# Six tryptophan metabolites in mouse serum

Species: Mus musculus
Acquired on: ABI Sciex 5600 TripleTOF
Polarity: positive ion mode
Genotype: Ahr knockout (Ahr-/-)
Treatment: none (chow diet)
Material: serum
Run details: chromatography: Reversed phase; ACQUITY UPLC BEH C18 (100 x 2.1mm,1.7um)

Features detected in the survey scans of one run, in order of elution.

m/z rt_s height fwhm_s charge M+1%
802.5715 938 4.1e2 28 - -
796.7595 938 4.1e2 26 - -
489.3241 938 3.7e2 10 - -
320.1635 938 2.3e2 13 - -
748.6001 940 7.5e2 21 - -
408.3675 940 5.6e2 10 - -
604.4224 940 3.9e2 21 - -
794.6839 940 3.2e2 28 - -
309.1314 943 8.6e2 75 - -
235.2054 943 7.2e2 16 - -
585.2688 945 1.3e3 10 - -
583.2544 945 5.1e2 10 - -
423.2722 945 4.1e2 18 2 69
544.3453 951 1.1e3 26 - -
538.3865 951 1.1e3 28 - -
819.5945 953 1.3e3 18 - -
319.1635 953 1.0e3 18 - -
397.1844 953 1.0e3 18 - -
696.4491 953 9.6e2 8 - -
425.7855 953 9.0e2 47 - -
935.5282 953 6.7e2 21 - -
531.3562 953 5.0e2 23 - -
434.7722 956 1.2e3 39 - -
430.2758 956 1.1e3 18 - -
126.9608 956 9.9e2 142 - -
385.3403 956 8.6e2 26 - -
855.6292 956 8.5e2 13 - -
681.4526 956 5.7e2 23 - -
90.5064 956 5.6e2 21 - -
100.9553 956 5.1e2 18 - -
69.9930 956 4.6e2 223 - -
487.2960 958 1.0e3 75 - -
427.3236 958 9.1e2 41 - -
761.5882 958 7.7e2 41 - -
341.3027 958 7.1e2 16 - -
607.5602 958 6.8e2 18 - -
143.9582 958 5.0e2 96 - -
359.2963 958 4.4e2 13 - -
108.0802 958 3.8e2 127 - -
496.3394 961 1.2e3 23 - -
605.5501 961 6.3e2 10 - -
243.8839 961 4.6e2 41 - -
182.9615 961 3.5e2 96 - -
803.5831 961 3.3e2 21 - -
341.2655 964 7.3e2 8 - -
840.5374 969 6.1e2 18 - -
408.2389 969 5.0e2 16 - -
293.2837 971 1.1e3 21 - -
303.6565 971 9.9e2 10 - -
383.3267 971 7.5e2 31 - -
758.4909 971 3.9e2 16 - -
522.2844 971 2.4e2 13 - -
335.1246 971 2.4e2 16 - -
794.6832 974 6.5e2 28 - -
540.4169 974 5.9e2 23 - -
637.4816 974 3.8e2 26 - -
422.2706 974 3.4e2 13 - -
826.5451 974 2.8e2 21 - -
802.5792 974 2.7e2 13 - -
609.3940 974 1.9e2 16 - -
797.6265 976 7.8e2 34 - -
740.6387 976 3.9e2 23 - -
765.6061 976 3.4e2 54 - -
714.8611 976 2.8e2 23 - -
644.5308 976 2.6e2 23 - -
704.5583 976 2.5e2 18 - -
534.3632 976 2.4e2 26 - -
761.6170 976 2.2e2 28 - -
309.2790 979 6.7e2 18 - -
685.4332 979 6.2e2 26 - -
943.7150 979 4.9e2 23 - -
291.2686 979 4.0e2 18 - -
759.6090 979 3.8e2 47 - -
864.5594 979 3.5e2 60 - -
488.3015 979 3.0e2 39 - -
687.4952 982 7.2e2 57 1 55
842.6005 982 7.0e2 21 - -
397.3332 982 4.8e2 83 2 50
884.5152 982 3.9e2 18 - -
621.3030 982 3.8e2 18 - -
361.2725 982 3.5e2 28 - -
934.5206 982 3.4e2 52 - -
406.3386 982 3.0e2 70 - -
313.1425 982 2.5e2 21 - -
792.6385 982 2.5e2 23 - -
814.6867 982 1.8e2 13 - -
150.1277 982 1.7e2 23 - -
776.5574 984 1.3e3 10 - -
508.3751 984 8.3e2 10 - -
767.6592 984 6.9e2 18 - -
797.5871 984 6.8e2 23 - -
817.5911 984 6.7e2 28 - -
814.5238 984 6.7e2 8 - -
744.5517 984 6.0e2 31 1 68
435.7713 984 6.0e2 31 - -
878.5382 984 5.8e2 16 - -
664.4481 984 5.7e2 10 - -
844.6193 984 5.7e2 31 - -
799.6075 984 4.9e2 18 - -
849.6156 984 4.9e2 31 - -
662.4818 984 4.8e2 16 - -
639.4961 984 4.7e2 28 - -
617.5046 984 4.3e2 21 - -
682.5981 984 4.2e2 21 - -
465.3559 984 4.2e2 23 - -
783.5681 984 4.1e2 23 - -
628.5390 984 3.9e2 26 - -
666.5176 984 3.8e2 23 - -
393.2965 984 3.7e2 47 - -
266.1738 984 3.6e2 21 - -
417.7503 984 3.6e2 36 - -
788.5371 984 3.2e2 31 - -
186.2216 984 2.7e2 21 - -
136.1108 984 2.5e2 23 - -
283.2620 987 1.2e3 10 - -
927.7225 987 6.1e2 65 - -
804.5425 987 4.9e2 23 - -
423.2696 987 3.8e2 62 - -
622.4040 987 3.3e2 28 - -
413.3243 987 2.7e2 23 - -
435.2763 989 3.2e2 34 - -
138.9782 992 1.6e2 39 - -
351.2891 995 9.6e2 18 1 38
801.5722 995 3.9e2 34 - -
331.2071 995 1.8e2 18 - -
672.4204 997 1.0e3 10 1 55
606.4474 997 3.9e2 13 - -
478.3302 997 3.7e2 13 - -
783.5824 997 3.7e2 16 - -
797.6184 1000 6.7e2 36 - -
184.9859 1000 1.7e2 10 - -
759.5743 1002 4.5e2 39 - -
644.5257 1002 3.6e2 34 - -
422.2684 1002 2.4e2 34 - -
429.3018 1002 2.4e2 23 - -
897.6725 1002 2.3e2 23 - -
575.4101 1005 5.9e2 21 - -
737.5579 1005 5.8e2 44 1 57
937.5456 1005 4.9e2 16 - -
820.8839 1005 4.8e2 21 - -
753.5576 1005 4.5e2 31 - -
819.5930 1005 4.3e2 44 - -
428.2979 1005 4.1e2 67 - -
771.5722 1005 3.9e2 26 - -
578.5182 1005 3.2e2 10 - -
704.4456 1005 3.2e2 28 - -
870.5523 1005 3.1e2 34 - -
704.5575 1005 2.8e2 13 - -
847.5544 1005 2.4e2 16 - -
546.3544 1005 2.3e2 31 - -
753.4977 1005 2.2e2 21 - -
613.5536 1005 2.2e2 21 - -
383.3667 1008 6.4e2 26 - -
685.4390 1008 6.3e2 21 - -
686.4384 1008 5.3e2 57 - -
849.6278 1008 4.2e2 26 - -
678.4621 1008 3.3e2 18 - -
757.5845 1008 3.1e2 23 - -
829.6475 1008 2.9e2 41 - -
409.1608 1008 1.8e2 23 - -
706.4667 1010 1.3e3 18 - -
394.3512 1010 6.8e2 23 1 37
377.3258 1010 6.6e2 18 - -
770.5660 1010 4.5e2 26 - -
326.3050 1010 4.1e2 13 - -
926.7061 1010 3.6e2 21 - -
782.6562 1010 3.2e2 16 - -
923.6936 1010 3.1e2 13 - -
401.3047 1010 2.1e2 13 - -
482.4041 1013 1.0e3 21 - -
400.3122 1013 6.7e2 28 - -
336.3257 1013 6.6e2 18 - -
765.4736 1013 6.2e2 13 - -
846.6309 1013 4.7e2 10 - -
381.2975 1013 2.8e2 23 - -
864.6420 1013 2.7e2 16 - -
614.4809 1013 2.6e2 21 - -
359.3156 1015 1.3e3 21 1 31
341.3048 1015 1.1e3 18 1 19
531.3856 1015 8.9e2 21 - -
702.4656 1015 6.7e2 10 1 36
425.7884 1015 4.5e2 18 - -
478.3268 1015 4.2e2 13 - -
705.2896 1015 4.1e2 10 - -
817.5772 1015 4.0e2 21 - -
832.5743 1015 3.9e2 41 - -
570.4577 1015 3.9e2 21 - -
942.7110 1015 3.6e2 18 - -
743.4930 1015 3.1e2 16 - -
740.6360 1015 2.7e2 34 - -
378.3561 1015 2.3e2 13 - -
417.7494 1015 2.3e2 10 - -
488.3635 1018 6.0e2 18 - -
466.4086 1018 5.4e2 23 - -
465.3763 1018 4.8e2 18 - -
526.4316 1018 4.3e2 23 - -
510.4370 1018 3.2e2 16 - -
854.5539 1018 2.4e2 16 - -
128.9599 1018 2.1e2 36 - -
317.2472 1021 1.2e3 10 - -
438.3779 1021 1.2e3 26 - -
422.3830 1021 6.3e2 21 1 45
421.3506 1021 5.9e2 21 - -
432.2394 1021 2.2e2 18 - -
83.9964 1023 1.1e3 202 - -
676.4539 1023 5.4e2 13 - -
422.7712 1023 3.9e2 28 - -
391.2846 1023 3.9e2 49 - -
831.6830 1023 3.6e2 13 - -
814.6830 1023 3.4e2 21 - -
888.5636 1023 3.2e2 18 - -
521.3418 1023 1.8e2 21 - -
339.2899 1026 5.3e2 80 - -
607.5666 1026 3.8e2 54 - -
621.3033 1026 3.5e2 18 - -
421.2741 1026 2.6e2 16 - -
400.8388 1026 2.2e2 39 - -
321.3163 1026 2.1e2 10 - -
644.5316 1028 3.6e2 49 - -
688.4996 1028 2.9e2 39 - -
776.5531 1031 6.6e2 31 - -
887.5665 1031 4.5e2 28 - -
604.5380 1031 4.2e2 41 - -
840.5744 1031 3.9e2 34 - -
662.5397 1031 3.6e2 21 - -
814.5577 1031 2.9e2 36 - -
899.6921 1033 1.2e3 13 - -
848.6107 1033 1.1e3 26 1 34
804.6168 1033 1.1e3 13 1 51
718.5639 1033 1.1e3 10 1 41
813.6803 1033 1.1e3 13 - -
688.5547 1033 9.2e2 21 - -
846.6019 1033 8.9e2 16 - -
334.5158 1033 8.1e2 10 - -
800.5585 1033 7.9e2 41 - -
419.3136 1033 7.7e2 18 - -
941.7018 1033 7.7e2 31 - -
792.6215 1033 7.5e2 23 - -
662.4796 1033 7.2e2 16 - -
782.5709 1033 7.0e2 70 - -
493.3898 1033 6.8e2 21 - -
385.3422 1033 6.3e2 31 - -
797.7715 1033 5.5e2 36 - -
353.1568 1033 5.0e2 78 - -
623.3154 1033 4.5e2 75 - -
801.6726 1033 4.0e2 67 - -
575.5018 1033 3.7e2 62 - -
648.4253 1033 3.2e2 44 - -
97.9995 1033 2.9e2 78 - -
830.6440 1033 2.4e2 21 - -
685.4352 1036 1.2e3 21 1 47
796.6165 1036 1.1e3 10 - -
759.6065 1036 1.0e3 13 - -
795.6117 1036 9.2e2 16 - -
783.5749 1036 8.9e2 26 - -
509.2790 1036 8.6e2 26 - -
777.5538 1036 8.6e2 18 - -
818.6021 1036 7.5e2 23 - -
743.5813 1036 6.9e2 13 - -
335.1244 1036 6.5e2 26 - -
766.6531 1036 6.4e2 21 - -
901.7092 1036 5.1e2 54 - -
806.5630 1036 4.8e2 26 - -
601.3341 1036 4.6e2 28 - -
367.3360 1036 4.3e2 26 - -
844.5311 1036 3.8e2 73 - -
804.5877 1036 3.7e2 78 - -
136.1121 1036 3.5e2 34 - -
830.5596 1036 3.2e2 28 - -
343.6865 1036 2.6e2 21 - -
860.6094 1039 1.3e3 23 - -
313.1476 1039 1.3e3 10 - -
728.4816 1039 1.2e3 16 1 29
842.5974 1039 9.5e2 18 - -
797.5860 1039 6.9e2 26 - -
863.6337 1039 6.8e2 109 - -
613.4773 1039 4.0e2 34 - -
326.1546 1041 7.0e2 13 - -
745.5656 1041 5.1e2 26 - -
397.3346 1041 4.4e2 34 - -
817.5758 1041 3.4e2 13 - -
838.5573 1041 3.3e2 52 - -
815.5610 1041 3.2e2 18 - -
100.9558 1041 2.0e2 44 - -
776.6055 1044 7.3e2 49 - -
413.2667 1044 6.1e2 49 - -
823.4664 1044 5.1e2 36 - -
401.3427 1044 5.0e2 13 - -
664.4530 1044 3.9e2 23 - -
847.5974 1044 3.3e2 10 - -
437.2363 1044 3.0e2 10 - -
616.5022 1044 2.9e2 16 - -
785.6192 1046 9.6e2 28 - -
500.4815 1046 6.7e2 31 - -
761.5946 1046 6.6e2 26 - -
637.5554 1046 5.6e2 34 - -
688.4942 1046 5.1e2 13 - -
427.2513 1046 4.9e2 36 - -
934.5224 1046 4.7e2 36 - -
465.3586 1046 3.6e2 28 - -
485.2366 1046 3.3e2 16 - -
425.7883 1046 3.0e2 21 - -
90.5064 1046 2.0e2 39 - -
583.3232 1049 5.4e2 83 - -
797.6181 1049 5.0e2 13 - -
533.3606 1049 3.3e2 13 - -
351.2831 1052 1.1e3 34 - -
393.2971 1052 3.5e2 44 - -
806.5840 1052 2.7e2 26 - -
370.2571 1054 5.1e2 31 - -
428.2966 1054 3.3e2 44 - -
269.2266 1057 8.9e2 16 - -
380.2425 1057 8.6e2 28 2 39
270.2288 1057 3.1e2 13 - -
351.7855 1059 4.3e2 39 - -
313.2720 1059 4.1e2 18 - -
378.2421 1059 2.9e2 16 - -
774.5471 1059 2.9e2 36 - -
544.3376 1059 2.7e2 21 - -
686.9005 1062 7.2e2 16 1 30
865.6507 1062 4.6e2 23 - -
868.5488 1062 3.6e2 16 - -
823.5674 1062 3.3e2 26 - -
405.7915 1062 2.6e2 23 - -
236.1664 1062 1.8e2 21 - -
282.2795 1065 7.5e2 10 - -
213.1093 1065 4.8e2 205 - -
421.7703 1065 4.7e2 39 - -
243.8841 1065 3.4e2 44 - -
790.5635 1065 3.4e2 28 - -
909.5472 1065 3.2e2 26 - -
195.1010 1065 3.1e2 96 - -
846.5534 1065 3.0e2 23 - -
902.7094 1065 2.6e2 16 - -
122.0957 1067 1.0e3 194 - -
770.6028 1067 8.0e2 16 - -
719.5687 1067 6.6e2 16 - -
813.6789 1067 5.4e2 21 - -
691.5363 1067 5.3e2 26 1 66
457.3474 1067 3.1e2 26 - -
578.5193 1067 3.1e2 26 - -
97.9994 1067 2.3e2 28 - -
115.9632 1067 2.1e2 28 - -
608.5667 1067 1.5e2 21 - -
552.4007 1070 1.3e3 16 1 39
339.1832 1070 7.1e2 49 - -
391.8344 1070 6.6e2 171 - -
792.6606 1070 5.0e2 28 - -
829.6350 1070 4.8e2 31 - -
826.5682 1070 4.2e2 57 - -
794.5299 1070 3.5e2 26 - -
143.9585 1070 3.3e2 39 - -
638.5590 1070 2.5e2 39 - -
419.3128 1070 2.3e2 18 - -
128.9595 1070 1.8e2 23 - -
822.5696 1072 7.9e2 18 - -
770.5687 1072 5.6e2 18 - -
341.1787 1072 4.0e2 26 - -
805.6018 1072 3.3e2 16 - -
812.5044 1075 1.2e3 13 - -
478.3277 1075 5.8e2 26 - -
944.7211 1075 3.7e2 85 - -
432.2363 1075 2.4e2 28 - -
794.6862 1077 6.9e2 23 - -
715.9205 1077 4.3e2 13 - -
429.3129 1077 4.0e2 16 - -
740.6435 1077 3.2e2 18 - -
392.2870 1077 2.5e2 41 - -
469.1865 1077 2.1e2 36 - -
98.9606 1080 5.4e2 269 - -
665.5116 1080 3.7e2 73 - -
607.5642 1080 3.7e2 10 - -
942.7040 1080 3.6e2 28 - -
78.9985 1080 2.5e2 39 - -
848.6199 1085 1.1e3 26 - -
782.5756 1085 7.6e2 21 - -
772.5498 1085 6.3e2 47 1 52
661.4788 1085 5.5e2 83 - -
833.6494 1085 4.8e2 28 - -
864.6324 1085 4.3e2 73 - -
437.0939 1088 1.3e3 13 - -
832.5780 1088 1.2e3 13 - -
207.1738 1088 1.2e3 10 - -
871.8870 1088 1.1e3 16 - -
185.1545 1088 1.1e3 10 - -
183.1380 1088 1.1e3 10 - -
309.1309 1088 1.0e3 192 - -
179.1431 1088 9.8e2 10 - -
197.1534 1088 9.7e2 13 - -
193.1582 1088 9.6e2 10 - -
322.2742 1088 9.3e2 10 - -
818.6041 1088 8.9e2 13 - -
816.5760 1088 8.9e2 39 1 82
703.5584 1088 8.7e2 13 - -
731.5770 1088 8.1e2 155 - -
744.5678 1088 8.0e2 52 - -
943.7183 1088 6.9e2 54 - -
806.5555 1088 6.8e2 21 - -
663.4551 1088 6.7e2 28 - -
165.1271 1088 6.6e2 13 - -
